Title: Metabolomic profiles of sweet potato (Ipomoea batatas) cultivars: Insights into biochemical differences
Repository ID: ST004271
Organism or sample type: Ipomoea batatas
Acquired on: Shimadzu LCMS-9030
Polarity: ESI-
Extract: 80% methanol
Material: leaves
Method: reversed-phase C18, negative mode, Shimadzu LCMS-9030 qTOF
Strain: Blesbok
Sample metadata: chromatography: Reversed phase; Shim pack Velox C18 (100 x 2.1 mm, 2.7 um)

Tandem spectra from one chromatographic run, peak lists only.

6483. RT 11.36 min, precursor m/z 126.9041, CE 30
strong (>30%): 126.9065

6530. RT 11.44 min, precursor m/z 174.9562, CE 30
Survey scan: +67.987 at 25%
strong (>30%): 102.9712

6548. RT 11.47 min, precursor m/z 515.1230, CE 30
strong (>30%): 179.0331

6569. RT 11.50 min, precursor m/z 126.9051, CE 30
strong (>30%): 126.9060

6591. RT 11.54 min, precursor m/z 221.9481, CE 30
strong (>30%): 101.9401

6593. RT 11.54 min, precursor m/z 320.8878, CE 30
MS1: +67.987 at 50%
strong (>30%): 146.9581

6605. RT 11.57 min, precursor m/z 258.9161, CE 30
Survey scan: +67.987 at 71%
strong (>30%): 102.9487

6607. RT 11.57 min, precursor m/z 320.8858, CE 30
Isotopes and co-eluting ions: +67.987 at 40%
strong (>30%): 146.9601

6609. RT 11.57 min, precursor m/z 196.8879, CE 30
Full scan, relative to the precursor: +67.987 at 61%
strong (>30%): 152.8930

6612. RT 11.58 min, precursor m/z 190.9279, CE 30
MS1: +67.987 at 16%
strong (>30%): 100.9336

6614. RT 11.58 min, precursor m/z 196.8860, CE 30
strong (>30%): 152.8957

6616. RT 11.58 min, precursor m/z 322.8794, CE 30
strong (>30%): 102.9484

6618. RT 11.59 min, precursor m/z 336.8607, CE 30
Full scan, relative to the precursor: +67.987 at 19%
strong (>30%): 102.9486

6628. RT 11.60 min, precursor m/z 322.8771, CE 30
strong (>30%): 102.9491

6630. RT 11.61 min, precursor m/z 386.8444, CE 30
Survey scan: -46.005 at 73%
strong (>30%): 206.8501 250.8416
medium (5-30%): 224.8635

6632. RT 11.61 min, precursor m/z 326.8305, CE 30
strong (>30%): 102.9493

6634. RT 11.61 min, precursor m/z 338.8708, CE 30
strong (>30%): 130.8888

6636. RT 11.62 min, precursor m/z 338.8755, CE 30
strong (>30%): 102.9497

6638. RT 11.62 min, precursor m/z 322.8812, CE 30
strong (>30%): 102.9483

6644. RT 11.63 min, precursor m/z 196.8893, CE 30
strong (>30%): 152.8929

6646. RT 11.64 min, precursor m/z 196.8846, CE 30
strong (>30%): 152.8939

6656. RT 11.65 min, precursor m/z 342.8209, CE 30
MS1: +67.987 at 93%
strong (>30%): 152.8942 208.8371

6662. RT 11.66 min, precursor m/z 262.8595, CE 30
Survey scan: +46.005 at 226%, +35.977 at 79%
strong (>30%): 136.9125

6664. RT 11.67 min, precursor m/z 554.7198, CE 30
strong (>30%): 110.2666

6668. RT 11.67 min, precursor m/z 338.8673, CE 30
strong (>30%): 174.8767

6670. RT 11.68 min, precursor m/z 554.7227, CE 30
strong (>30%): 352.8007

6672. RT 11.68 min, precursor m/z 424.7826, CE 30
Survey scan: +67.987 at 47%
strong (>30%): 206.8482

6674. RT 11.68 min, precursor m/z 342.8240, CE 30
strong (>30%): 152.8960

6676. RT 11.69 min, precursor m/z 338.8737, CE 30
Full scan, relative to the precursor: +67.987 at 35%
strong (>30%): 130.8875

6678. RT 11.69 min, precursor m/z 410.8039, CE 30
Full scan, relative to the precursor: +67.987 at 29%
strong (>30%): 222.8351

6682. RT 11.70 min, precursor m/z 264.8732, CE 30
strong (>30%): 152.8926

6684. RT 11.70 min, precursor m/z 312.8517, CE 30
strong (>30%): 136.9103

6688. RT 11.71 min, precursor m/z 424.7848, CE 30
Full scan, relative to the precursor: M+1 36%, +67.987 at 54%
strong (>30%): 206.8538

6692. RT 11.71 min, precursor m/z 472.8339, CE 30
strong (>30%): 146.9396

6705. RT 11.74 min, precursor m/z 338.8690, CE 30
strong (>30%): 174.8781

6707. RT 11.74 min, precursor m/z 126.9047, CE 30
strong (>30%): 126.9050

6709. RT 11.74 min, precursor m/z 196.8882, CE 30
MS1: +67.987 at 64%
strong (>30%): 152.8952

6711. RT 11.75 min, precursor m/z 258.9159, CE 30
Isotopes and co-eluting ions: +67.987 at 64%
strong (>30%): 102.9480

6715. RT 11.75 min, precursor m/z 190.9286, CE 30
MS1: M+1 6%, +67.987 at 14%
strong (>30%): 102.9481 100.9325

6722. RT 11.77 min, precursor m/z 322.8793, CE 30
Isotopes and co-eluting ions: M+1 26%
strong (>30%): 102.9485 146.9389
medium (5-30%): 150.8762

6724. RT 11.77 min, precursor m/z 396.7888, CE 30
strong (>30%): 162.9266

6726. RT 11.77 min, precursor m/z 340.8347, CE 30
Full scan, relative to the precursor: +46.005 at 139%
strong (>30%): 102.9503

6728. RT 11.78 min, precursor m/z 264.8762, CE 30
strong (>30%): 152.8965

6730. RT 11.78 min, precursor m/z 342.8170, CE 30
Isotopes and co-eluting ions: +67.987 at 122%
strong (>30%): 152.8951

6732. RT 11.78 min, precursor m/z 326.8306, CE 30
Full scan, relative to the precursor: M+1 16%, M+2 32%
strong (>30%): 136.9103

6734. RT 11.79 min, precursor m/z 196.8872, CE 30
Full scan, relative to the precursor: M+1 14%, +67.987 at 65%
strong (>30%): 152.8959

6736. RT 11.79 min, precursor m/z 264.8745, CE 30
strong (>30%): 152.8965

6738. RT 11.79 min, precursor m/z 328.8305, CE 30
strong (>30%): 162.8345

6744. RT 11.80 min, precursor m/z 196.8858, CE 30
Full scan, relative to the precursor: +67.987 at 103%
strong (>30%): 152.8948

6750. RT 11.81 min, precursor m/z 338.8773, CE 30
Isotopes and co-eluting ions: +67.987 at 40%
strong (>30%): 130.8884 102.9485 146.9352

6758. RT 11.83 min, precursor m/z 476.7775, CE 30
strong (>30%): 162.5389

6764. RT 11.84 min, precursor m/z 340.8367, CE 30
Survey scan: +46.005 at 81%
strong (>30%): 112.0570

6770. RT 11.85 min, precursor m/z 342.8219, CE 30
strong (>30%): 152.8945 208.8372

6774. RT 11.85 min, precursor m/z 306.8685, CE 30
strong (>30%): 128.8932 100.9512

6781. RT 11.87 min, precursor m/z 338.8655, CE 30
strong (>30%): 146.9397

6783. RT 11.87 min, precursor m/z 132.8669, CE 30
strong (>30%): 109.2439

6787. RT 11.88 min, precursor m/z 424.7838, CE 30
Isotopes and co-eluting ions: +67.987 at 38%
strong (>30%): 268.8510 206.8501

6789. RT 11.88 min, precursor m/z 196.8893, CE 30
strong (>30%): 152.8941

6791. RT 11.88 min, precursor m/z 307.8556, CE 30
strong (>30%): 101.9414 173.8703 129.8803

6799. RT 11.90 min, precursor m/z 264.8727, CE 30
strong (>30%): 152.8970

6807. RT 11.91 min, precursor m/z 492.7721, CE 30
strong (>30%): 262.8056

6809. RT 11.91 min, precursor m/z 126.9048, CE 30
strong (>30%): 126.9067

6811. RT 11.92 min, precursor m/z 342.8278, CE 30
strong (>30%): 152.8958 208.8394
